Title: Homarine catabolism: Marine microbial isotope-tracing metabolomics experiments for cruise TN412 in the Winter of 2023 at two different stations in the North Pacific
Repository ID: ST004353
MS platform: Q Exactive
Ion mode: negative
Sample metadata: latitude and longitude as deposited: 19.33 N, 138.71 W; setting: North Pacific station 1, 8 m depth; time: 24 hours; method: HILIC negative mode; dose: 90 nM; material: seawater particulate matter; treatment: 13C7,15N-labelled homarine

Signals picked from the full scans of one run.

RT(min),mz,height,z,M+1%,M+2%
0.08,83.024,7.4e6,-,-,-
0.08,82.953,4.8e6,-,-,-
0.08,122.035,3.7e6,-,-,-
0.08,98.024,2.9e6,-,-,-
0.08,107.035,2.6e6,-,-,-
0.08,136.051,2.4e6,-,-,-
0.08,96.008,1.9e6,-,-,-
0.08,84.950,1.8e6,-,-,-
0.08,72.992,1.5e6,-,-,-
0.08,75.008,1.4e6,-,-,-
0.08,131.035,7.5e5,-,-,-
0.08,94.029,6.8e5,-,-,-
0.08,72.008,5.7e5,-,-,-
0.08,87.008,3.3e5,-,-,-
0.08,159.067,3.3e5,-,-,-
0.10,156.012,8.9e6,-,-,-
0.10,86.024,3.2e6,-,-,-
0.10,74.024,1.5e6,-,-,-
0.10,158.008,3.9e5,-,-,-
0.10,100.039,2.9e5,-,-,-
0.10,71.013,2.5e5,-,-,-
0.12,116.928,3.3e7,-,-,-
0.12,73.016,1.3e7,-,-,-
0.12,94.992,1.2e7,-,-,-
0.12,96.959,4.1e6,-,-,-
0.12,99.925,2.0e6,-,-,-
0.12,109.941,2.6e5,-,-,-
0.13,88.039,1.7e7,-,-,-
0.13,135.944,2.6e6,-,-,-
0.13,101.982,1.3e6,-,-,-
0.13,137.940,1.0e6,-,-,-
0.13,85.028,5.4e5,-,-,-
0.15,61.987,4.9e7,1,0,1
0.15,85.999,1.1e6,-,-,-
0.15,204.913,1.1e6,-,-,-
0.15,116.959,1.0e6,-,-,-
0.15,94.980,9.8e5,-,-,-
0.15,146.965,8.8e5,-,-,-
0.15,138.941,7.7e5,-,-,-
0.15,255.233,6.6e5,-,-,-
0.15,283.265,4.7e5,-,-,-
0.15,244.906,4.5e5,-,-,-
0.15,182.931,4.1e5,-,-,-
0.15,72.969,3.2e5,-,-,-
0.15,160.949,2.9e5,-,-,-
0.16,220.887,6.3e5,-,-,-
0.16,260.880,3.3e5,-,-,-
0.18,80.964,6.7e5,-,-,-
0.18,95.985,2.5e5,-,-,-
0.28,106.040,1.8e6,-,-,-
0.36,106.040,2.1e6,-,-,-
0.36,109.040,3.7e5,-,-,-
0.36,82.040,2.9e5,-,-,-
0.40,100.985,5.8e5,-,-,-
0.47,109.040,2.6e5,-,-,-
0.49,106.040,1.6e6,-,-,-
0.55,122.967,5.4e5,-,-,-
0.74,100.985,3.9e5,-,-,-
0.81,106.040,8.6e5,1,6,-
1.03,106.040,8.5e5,-,-,-
1.14,61.002,2.7e5,-,-,-
1.15,106.040,8.3e5,-,-,-
1.23,100.985,2.8e5,-,-,-
1.25,101.982,2.4e5,-,-,-
1.26,106.040,3.9e5,-,-,-
1.34,106.040,8.3e5,1,5,-
1.34,83.024,4.2e5,-,-,-
1.36,298.943,2.5e5,-,-,-
1.48,293.176,3.1e5,1,22,-
1.48,101.982,2.4e5,-,-,-
1.55,61.001,4.5e5,-,-,-
1.59,223.020,7.7e5,1,9,-
1.59,162.982,2.9e5,-,-,-
1.64,171.138,3.4e5,-,-,-
1.65,116.928,7.0e5,-,-,-
1.65,61.001,3.9e5,-,-,-
1.67,209.095,5.5e5,1,10,-
1.70,157.123,1.6e6,1,9,-
1.76,177.092,4.4e5,1,11,-
1.81,159.084,7.5e5,1,9,-
1.81,106.040,5.6e5,-,-,-
1.81,319.140,2.6e5,1,17,-
1.83,143.107,4.5e5,1,7,-
1.87,61.001,2.8e5,-,-,-
1.95,116.927,7.1e5,-,-,-
1.97,158.911,2.1e6,1,2,87
1.97,392.847,4.9e5,-,-,-
1.97,390.848,4.3e5,-,-,-
1.97,604.852,3.4e5,-,-,-
1.97,606.852,3.3e5,-,-,-
1.97,381.882,3.2e5,-,-,-
1.97,383.882,3.0e5,-,-,-
2.00,176.843,2.5e5,-,-,-
2.00,101.982,2.4e5,-,-,-
2.03,207.012,1.5e6,1,11,5
2.03,242.176,2.7e5,1,15,-
2.09,106.040,1.2e6,-,-,-
2.09,83.024,4.1e5,-,-,-
2.19,116.928,6.7e5,-,-,-
2.22,91.021,2.1e6,1,4,4
2.24,115.075,5.2e5,1,11,-
2.24,149.060,3.3e5,-,-,-
2.24,74.990,2.4e5,-,-,-
2.27,171.012,5.8e5,1,9,-
2.28,131.070,2.8e5,-,-,-
2.30,135.044,5.6e5,-,-,-
2.30,237.124,5.1e5,-,-,-
2.36,106.040,4.7e5,-,-,-
2.41,116.928,7.3e5,-,-,-
2.41,80.964,4.9e5,-,-,-
2.44,106.040,1.8e6,-,-,-
2.44,83.024,4.7e5,-,-,-
2.44,107.035,3.3e5,-,-,-
2.44,109.040,3.2e5,-,-,-
2.44,132.056,2.4e5,-,-,-
2.56,106.040,1.6e6,-,-,-
2.56,109.040,2.9e5,-,-,-
2.56,91.029,2.6e5,-,-,-
2.58,116.928,6.0e5,-,-,-
2.70,116.928,6.0e5,-,-,-
2.76,106.040,7.0e5,1,6,-
2.76,83.024,2.7e5,-,-,-
2.90,116.928,5.3e5,-,-,-
2.97,106.040,7.2e5,-,-,-
3.00,116.928,5.1e5,-,-,-
3.01,337.906,3.0e5,-,-,-
3.09,83.024,3.7e5,-,-,-
3.11,106.040,9.8e5,-,-,-
3.11,109.040,2.4e5,-,-,-
3.26,124.990,3.0e5,-,-,-
3.34,106.040,5.1e5,-,-,-
3.38,61.001,4.3e5,-,-,-
3.46,121.029,2.9e5,-,-,-
3.54,116.928,4.8e5,-,-,-
3.60,116.927,4.5e5,-,-,-
3.78,80.964,4.2e5,-,-,-
3.81,116.928,4.4e5,-,-,-
3.94,106.040,5.6e5,-,-,-
3.98,116.928,4.2e5,-,-,-
4.29,106.040,5.7e5,-,-,-
4.68,110.975,2.8e5,-,-,-
4.70,87.044,2.7e5,-,-,-
4.82,82.953,4.4e5,-,-,-
5.20,106.040,7.3e5,-,-,-
5.20,83.024,3.9e5,-,-,-
5.24,116.928,3.4e5,-,-,-
5.27,61.001,3.1e5,-,-,-
5.29,134.046,2.6e5,-,-,-
5.30,80.964,5.1e5,-,-,-
5.36,93.000,2.9e5,-,-,-
5.87,126.904,9.3e5,-,-,-
5.99,106.040,5.1e5,-,-,-
6.04,83.024,2.9e5,-,-,-
6.08,87.044,2.6e5,-,-,-
6.10,61.987,4.0e7,-,-,-
6.10,146.965,1.3e6,-,-,-
6.12,63.991,3.5e5,-,-,-
6.18,61.002,3.3e5,-,-,-
6.52,106.040,7.3e5,-,-,-
6.56,61.002,2.6e5,-,-,-
6.78,87.044,2.7e5,-,-,-
6.90,61.001,4.9e5,-,-,-
6.90,116.927,3.0e5,-,-,-
6.95,61.002,2.7e5,-,-,-
6.99,87.044,2.7e5,-,-,-
7.01,80.964,4.4e5,-,-,-
7.02,122.967,8.1e5,-,-,-
7.02,162.959,7.1e5,-,-,-
7.02,188.939,6.8e5,-,-,-
7.02,228.932,6.8e5,-,-,-
7.02,100.985,4.6e5,-,-,-
7.02,294.904,3.4e5,-,-,-
7.02,96.959,3.4e5,-,-,-
7.02,334.897,2.9e5,-,-,-
7.02,166.957,2.7e5,-,-,-
7.02,80.011,2.5e5,-,-,-
7.13,87.044,2.7e5,-,-,-
7.21,106.040,1.1e6,-,-,-
7.21,107.035,2.9e5,-,-,-
7.30,89.023,3.5e6,1,4,4
7.33,80.964,4.5e5,-,-,-
7.44,162.959,7.7e5,-,-,-
7.44,228.932,6.6e5,-,-,-
7.44,122.967,5.7e5,-,-,-
7.44,188.939,5.5e5,-,-,-
7.44,100.985,4.7e5,-,-,-
7.44,294.904,4.0e5,-,-,-
7.44,166.957,2.8e5,-,-,-
7.44,96.959,2.7e5,-,-,-
7.44,80.011,2.4e5,-,-,-
7.56,162.959,6.1e5,-,-,-
7.56,122.967,5.9e5,-,-,-
7.56,228.932,5.4e5,-,-,-
7.56,188.939,5.3e5,-,-,-
7.56,100.985,5.2e5,-,-,-
7.56,96.959,2.9e5,-,-,-
7.59,87.044,2.4e5,-,-,-
7.68,61.001,3.4e5,-,-,-
7.72,106.040,9.3e5,-,-,-
7.73,107.035,2.9e5,-,-,-
